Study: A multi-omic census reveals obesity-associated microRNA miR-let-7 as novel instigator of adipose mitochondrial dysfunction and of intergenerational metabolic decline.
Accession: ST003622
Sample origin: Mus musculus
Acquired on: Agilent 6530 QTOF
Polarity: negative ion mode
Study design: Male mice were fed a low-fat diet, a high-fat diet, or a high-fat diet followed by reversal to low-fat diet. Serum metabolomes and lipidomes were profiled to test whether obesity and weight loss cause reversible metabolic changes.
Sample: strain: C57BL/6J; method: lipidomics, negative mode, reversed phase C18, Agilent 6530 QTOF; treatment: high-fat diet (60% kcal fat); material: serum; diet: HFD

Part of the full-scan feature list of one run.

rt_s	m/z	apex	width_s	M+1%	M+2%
309	728.558	1.5e3	8	-	-
309	195.052	1.3e3	5	-	-
309	806.558	1.1e3	5	-	-
309	232.979	1.1e3	16	-	-
309	873.587	1.2e3	6	-	-
310	778.542	2.7e3	9	45	-
310	1670.129	2.4e3	5	107	69
310	700.572	1.7e3	6	58	-
310	854.581	1.3e3	6	87	-
311	793.559	2.1e3	3	-	-
312	236.975	2.0e3	15	-	-
312	856.576	1.3e3	8	66	-
312	774.513	1.2e3	4	-	-
312	292.035	2.0e3	3	-	-
312	750.511	1.4e3	6	59	-
312	338.238	1.1e3	27	-	-
313	421.333	2.2e3	8	34	-
313	998.564	2.1e3	10	-	-
313	780.555	1.2e3	8	78	-
314	171.136	1.4e3	2	-	-
314	176.060	1.3e3	19	-	-
315	999.567	1.5e3	9	-	-
315	352.218	1.5e3	8	-	-
315	203.031	1.4e3	3	-	-
315	221.019	1.3e3	4	-	-
315	1028.580	1.1e3	7	-	-
315	1004.582	2.7e3	6	50	-
315	239.100	2.3e3	6	-	-
315	772.592	1.2e3	6	56	-
316	594.511	3.1e3	6	43	22
316	221.013	1.3e3	3	-	-
316	708.501	1.2e3	13	51	-
316	285.187	1.2e3	10	-	-
317	300.015	1.3e3	4	-	-
317	219.008	1.3e3	17	-	-
317	746.584	1.2e3	5	-	-
317	185.046	1.2e3	5	-	-
317	447.348	2.1e3	5	37	-
317	655.527	1.7e3	7	50	-
317	143.994	1.6e3	9	-	-
317	795.578	1.5e3	10	-	-
318	227.204	1.2e3	10	-	-
318	202.035	1.2e3	6	-	-
318	850.578	1.5e3	9	-	-
318	927.598	1.2e3	4	-	-
319	579.401	1.2e3	8	-	-
319	972.594	2.9e3	8	-	-
319	792.860	1.6e3	11	-	-
319	113.074	1.6e3	7	-	-
319	195.089	1.3e3	7	-	-
319	269.243	1.3e3	7	-	-
319	563.433	1.3e3	7	-	-
320	874.576	3.3e3	8	55	-
320	1030.596	1.6e3	10	-	-
320	186.042	1.3e3	7	-	-
320	507.357	1.1e3	8	-	-
321	920.566	2.2e3	7	60	-
321	973.598	1.7e3	8	-	-
321	171.138	1.6e3	6	-	-
321	1674.157	1.3e3	6	87	50
321	221.007	1.3e3	3	-	-
321	742.574	2.6e3	3	51	-
321	1650.159	2.2e3	9	83	47
321	644.549	2.1e3	6	46	-
321	1024.581	1.4e3	10	51	-
321	579.409	1.1e3	5	-	-
322	668.511	2.0e3	7	43	-
322	1546.080	1.7e3	5	82	37
322	829.581	1.2e3	13	-	-
322	721.499	1.1e3	14	-	-
322	896.573	3.5e3	18	57	-
322	732.501	2.2e3	7	55	-
322	179.059	1.4e3	5	-	-
322	288.017	1.4e3	4	-	-
323	600.520	1.1e3	7	-	-
323	1626.159	2.5e3	12	85	63
323	1000.580	2.4e3	13	-	-
323	720.500	1.8e3	9	-	-
323	1082.585	1.4e3	7	-	-
323	1008.586	1.2e3	6	-	-
323	297.090	1.1e3	4	-	-
323	520.913	1.1e3	12	-	-
324	873.600	1.5e3	16	-	-
324	151.003	1.4e3	17	-	-
324	475.214	1.3e3	18	-	-
324	744.500	1.9e3	3	-	-
324	283.033	1.8e3	13	-	-
324	292.038	1.5e3	3	-	-
325	769.558	2.4e3	12	-	-
325	306.030	1.6e3	7	-	-
325	1001.584	1.5e3	11	47	-
325	203.033	1.4e3	9	-	-
325	269.096	2.0e3	14	-	-
325	143.997	1.5e3	6	-	-
325	101.009	1.3e3	5	-	-
325	1088.600	1.2e3	8	81	-
325	297.087	1.1e3	13	-	-
326	912.597	2.5e3	4	-	-
326	217.171	1.1e3	4	-	-
327	815.628	2.8e3	6	-	-
327	155.008	2.4e3	6	-	-
327	224.029	2.0e3	5	-	-
327	253.035	1.3e3	5	-	-
327	770.520	3.4e3	6	56	-
328	800.583	1.7e3	7	54	-
328	309.183	1.5e3	18	-	-
328	113.073	1.5e3	2	-	-
328	904.543	1.2e3	5	-	-
328	335.223	1.6e3	81	-	-
328	212.101	1.4e3	40	-	-
329	1602.161	1.8e3	7	82	49
329	202.038	1.1e3	7	-	-
329	852.554	1.1e3	3	-	-
330	217.126	1.8e3	6	-	-
330	1660.165	1.6e3	8	77	56
330	960.599	1.1e3	12	64	-
331	794.555	3.4e3	11	-	-
331	916.597	1.7e3	14	58	-
331	793.565	1.5e3	6	-	-
331	796.549	1.5e3	10	49	-
332	203.032	1.6e3	26	-	-
332	1524.094	1.4e3	5	104	52
332	292.027	1.3e3	5	-	-
332	976.581	3.4e3	12	54	20
332	802.594	2.4e3	10	-	-
332	885.565	1.2e3	10	-	-
333	300.013	1.6e3	24	-	-
333	156.031	1.2e3	52	-	-
333	186.043	1.5e3	14	-	-
333	928.543	1.4e3	6	-	-
334	876.558	1.6e3	10	59	-
334	936.596	1.3e3	11	-	-
334	59.080	3.3e3	32	-	-
334	143.997	1.8e3	3	-	-
334	795.559	1.7e3	12	-	-
334	803.610	1.6e3	10	-	-
334	288.013	1.6e3	10	-	-
335	928.532	1.2e3	6	-	-
335	101.024	1.1e3	3	-	-
335	511.353	1.8e3	98	31	-
335	277.190	1.8e3	3	-	-
335	105.021	1.2e3	26	-	-
336	269.097	1.9e3	2	-	-
336	951.614	1.7e3	12	-	-
336	171.137	1.7e3	43	-	-
336	575.435	1.2e3	5	-	-
336	217.168	1.1e3	4	-	-
336	1064.600	2.2e3	7	64	31
336	283.035	1.8e3	15	-	-
336	1058.584	1.8e3	13	-	-
336	435.349	1.2e3	5	-	-
337	908.598	1.8e3	6	56	-
337	1140.586	1.5e3	8	58	-
337	335.037	1.4e3	9	-	-
337	116.976	1.3e3	12	-	-
337	453.397	2.3e3	14	-	-
337	645.525	1.3e3	3	-	-
337	456.998	1.1e3	14	-	-
338	950.609	2.9e3	11	-	-
338	644.532	2.2e3	6	50	-
338	728.523	2.0e3	6	56	-
338	61.992	1.5e3	9	-	-
338	469.031	2.7e3	7	-	-
338	113.075	2.0e3	8	-	-
338	309.181	1.6e3	6	-	-
338	151.004	1.5e3	7	-	-
338	284.271	1.3e3	26	-	-
338	365.035	1.2e3	11	-	-
338	584.517	1.2e3	6	-	-
339	291.011	2.9e3	9	-	-
339	225.008	2.3e3	4	-	-
339	269.093	2.0e3	9	-	-
339	101.005	1.9e3	24	-	-
339	489.281	1.8e3	22	-	-
339	276.995	1.8e3	9	-	-
339	545.017	1.6e3	7	-	-
339	179.061	1.6e3	36	-	-
339	151.002	1.6e3	12	-	-
339	373.014	1.4e3	8	-	-
339	880.603	1.9e3	17	46	-
339	341.113	1.7e3	5	-	-
339	422.133	1.6e3	8	-	-
339	401.142	1.2e3	7	-	-
339	499.176	1.2e3	7	-	-
340	294.183	1.8e3	35	-	-
340	227.206	1.7e3	24	-	-
340	253.035	1.6e3	10	-	-
340	254.224	1.3e3	10	-	-
340	563.468	1.3e3	3	-	-
340	134.050	1.1e3	14	-	-
340	209.007	1.4e3	10	-	-
341	143.995	3.1e3	10	-	-
341	780.518	2.7e3	6	59	-
341	285.185	1.7e3	24	-	-
341	353.209	1.4e3	3	-	-
341	910.522	2.9e3	6	56	-
341	375.182	2.6e3	34	-	-
341	1482.902	2.3e3	5	88	-
341	776.536	2.3e3	7	-	-
341	992.528	2.0e3	4	51	-
342	856.604	3.5e3	18	59	-
342	910.527	3.4e3	5	48	-
342	858.524	2.4e3	4	-	-
342	101.006	1.7e3	6	-	-
342	269.246	1.6e3	14	-	-
342	475.214	1.5e3	11	-	-
342	219.010	1.3e3	18	-	-
342	1090.614	2.2e3	5	59	-
342	172.033	1.7e3	6	-	-
342	886.538	1.6e3	3	68	-
342	367.359	1.5e3	7	-	-
342	912.588	1.1e3	4	-	-
343	798.530	2.5e3	5	37	-
343	1084.600	2.0e3	5	-	-
343	834.532	1.5e3	4	-	-
343	934.615	1.1e3	5	77	-
344	650.500	2.2e3	5	44	-
344	821.575	2.1e3	9	-	-
344	572.483	2.0e3	5	50	48
344	778.591	1.8e3	7	56	-
344	753.533	2.0e3	7	-	-
345	529.466	1.1e3	3	-	-
345	582.512	3.5e3	6	41	-
346	788.620	2.9e3	8	49	-
346	186.043	1.6e3	19	-	-
346	858.605	1.4e3	12	66	91
346	156.034	1.3e3	4	-	-
346	814.556	1.2e3	3	56	-
346	577.450	1.1e3	11	-	-
347	806.537	2.4e3	9	-	-
347	135.033	1.8e3	13	-	-
348	653.470	2.3e3	7	35	-
348	309.179	1.7e3	6	-	-
348	449.153	1.4e3	25	-	-
348	1647.984	1.2e3	51	-	-
349	946.579	1.9e3	4	65	-
349	584.513	1.2e3	12	46	-
349	807.543	1.2e3	10	-	-
350	900.611	2.3e3	7	-	-
350	896.619	1.8e3	9	-	-
350	929.629	2.8e3	10	-	-
350	639.569	1.3e3	11	-	-
351	812.625	2.9e3	8	61	-
351	878.599	2.2e3	6	62	-
351	236.975	2.0e3	12	-	-
351	873.619	1.6e3	8	-	-
351	176.060	1.2e3	18	-	-
351	292.036	2.0e3	4	-	-
351	946.584	1.5e3	4	-	-
351	877.603	1.1e3	4	-	-
352	212.098	1.4e3	5	-	-
352	930.632	1.3e3	11	52	-
352	160.064	1.1e3	47	-	-
353	309.183	1.6e3	11	-	-
353	593.440	1.2e3	9	-	-
354	775.548	3.5e3	8	34	-
354	752.585	2.4e3	2	-	-
354	822.587	1.4e3	4	-	-
354	186.042	1.3e3	24	-	-
354	529.461	1.3e3	11	-	-
355	547.438	3.1e3	6	46	-
355	212.102	1.3e3	13	-	-
356	1026.596	2.9e3	11	59	-
356	155.004	2.2e3	36	-	-
357	489.396	3.1e3	7	33	-
357	297.088	1.5e3	51	-	-
357	1114.615	1.2e3	10	-	-
357	918.622	2.6e3	7	56	-
358	773.625	2.9e3	4	-	-
358	740.603	2.0e3	7	64	-
358	300.013	1.9e3	22	-	-
358	778.620	1.9e3	7	58	-
358	288.018	1.8e3	6	-	-
358	1108.600	1.3e3	7	-	-
358	467.411	1.2e3	21	-	-
358	827.556	1.2e3	4	-	-
358	800.626	2.2e3	7	47	-
358	838.640	1.7e3	7	50	-
359	622.543	2.2e3	7	43	-
359	988.553	1.9e3	4	49	-
359	269.247	1.4e3	6	-	-
359	864.572	1.1e3	4	-	-
359	906.551	3.1e3	6	54	-
359	902.600	3.1e3	4	56	-
359	217.126	1.9e3	4	-	-
360	976.624	2.6e3	7	59	34
360	874.573	2.5e3	3	-	-
360	746.531	1.6e3	6	-	-
360	984.606	1.2e3	4	-	-
360	577.451	1.1e3	6	-	-
360	780.557	1.1e3	3	71	-
360	770.589	2.3e3	9	-	-
360	369.303	2.1e3	8	-	-
360	652.519	1.4e3	8	-	-
361	840.577	1.6e3	2	-	-
361	538.521	1.5e3	7	42	-
361	101.008	1.5e3	5	-	-
361	842.581	1.2e3	6	-	-
361	563.438	3.2e3	7	-	-
361	925.651	1.6e3	3	-	-
361	771.603	1.1e3	5	-	-
362	628.553	2.3e3	6	-	-
362	1006.538	1.5e3	7	67	-
362	219.009	1.2e3	15	-	-
362	878.557	3.0e3	5	59	-
362	760.531	2.7e3	13	65	-
362	924.581	2.2e3	4	-	-
362	309.179	1.5e3	10	-	-
362	637.472	1.4e3	7	-	-
362	369.361	1.1e3	7	-	-
363	449.363	3.4e3	17	-	-
363	903.569	1.3e3	4	-	-
363	1012.556	2.5e3	7	61	26
363	797.591	1.8e3	8	-	-
363	1578.139	1.8e3	5	89	52
363	696.542	1.7e3	7	42	-
364	736.530	1.9e3	15	61	-
364	294.183	1.6e3	69	-	-
364	775.550	1.3e3	7	-	-
364	1189.753	1.5e3	6	78	42
364	1682.223	1.5e3	5	101	58
364	672.578	1.4e3	5	45	-
364	776.571	1.2e3	7	-	-
365	796.587	3.3e3	9	-	-
365	475.408	2.8e3	12	-	-
365	1028.609	2.7e3	8	57	23
365	284.270	1.5e3	15	-	-
365	393.375	1.4e3	11	-	-
365	830.530	1.3e3	5	61	-
365	798.641	2.3e3	5	52	26
365	818.589	2.3e3	9	-	-
365	854.615	1.8e3	8	52	106
365	782.537	1.7e3	7	-	-
366	1110.614	1.6e3	9	-	-
366	900.627	1.6e3	5	-	-
366	223.144	1.4e3	2	-	-
366	202.037	1.2e3	6	-	-
366	59.080	3.4e3	30	-	-
366	1116.631	2.0e3	8	77	-
366	830.610	1.3e3	5	-	-
367	610.542	2.9e3	6	46	-
367	352.217	1.9e3	61	-	-
367	840.634	1.5e3	3	54	-
367	762.541	1.4e3	18	-	-
367	269.246	1.6e3	6	-	-
367	171.139	1.5e3	11	-	-
367	1192.617	1.3e3	7	68	-
367	254.223	1.2e3	56	-	-
367	195.088	1.2e3	14	-	-
368	225.008	1.8e3	11	-	-
368	817.571	1.6e3	4	-	-
368	925.660	2.6e3	7	-	-
368	565.450	2.2e3	6	40	-
368	341.118	1.4e3	10	-	-
369	579.398	2.0e3	26	-	-
369	940.628	1.6e3	7	66	-
369	784.554	1.1e3	7	-	-
369	702.544	3.3e3	10	50	-
369	353.215	1.3e3	5	-	-
370	155.007	1.9e3	2	-	-
370	179.059	1.5e3	4	-	-
370	931.628	1.4e3	7	-	-
370	128.037	1.2e3	13	-	-
370	906.629	2.3e3	10	60	34
371	876.622	2.8e3	7	53	-
371	874.575	1.8e3	5	54	-
371	101.005	1.7e3	4	-	-
371	772.588	3.6e3	8	54	-
371	900.602	2.5e3	10	49	-
371	595.542	1.8e3	11	-	-
371	718.542	1.4e3	6	60	-
371	466.313	1.4e3	83	-	-
371	563.462	1.3e3	6	-	-
371	853.613	1.1e3	7	-	-
371	1004.612	2.8e3	9	54	-
371	1634.224	1.3e3	6	113	57
371	828.648	1.2e3	8	-	-
372	375.182	2.8e3	21	-	-
372	822.583	2.6e3	9	43	-
372	155.003	2.1e3	5	-	-
372	283.036	2.1e3	35	-	-
372	203.034	1.5e3	22	-	-
372	1168.615	1.4e3	11	-	-
372	833.597	1.2e3	6	-	-
372	1086.614	1.8e3	11	66	-
373	951.670	3.6e3	8	-	-
373	1011.632	3.5e3	10	40	-
373	365.268	1.2e3	22	-	-
373	850.574	3.4e3	8	-	-
373	1092.632	2.5e3	11	69	38
373	852.612	1.8e3	8	-	-
373	195.085	1.5e3	5	-	-
373	804.629	1.2e3	9	-	-
373	297.248	1.2e3	7	-	-
374	969.610	3.2e3	6	61	30
374	830.630	2.3e3	11	-	-
374	225.012	1.9e3	23	-	-
374	179.061	1.8e3	26	-	-
374	374.994	1.8e3	4	-	-
374	171.136	1.2e3	4	-	-
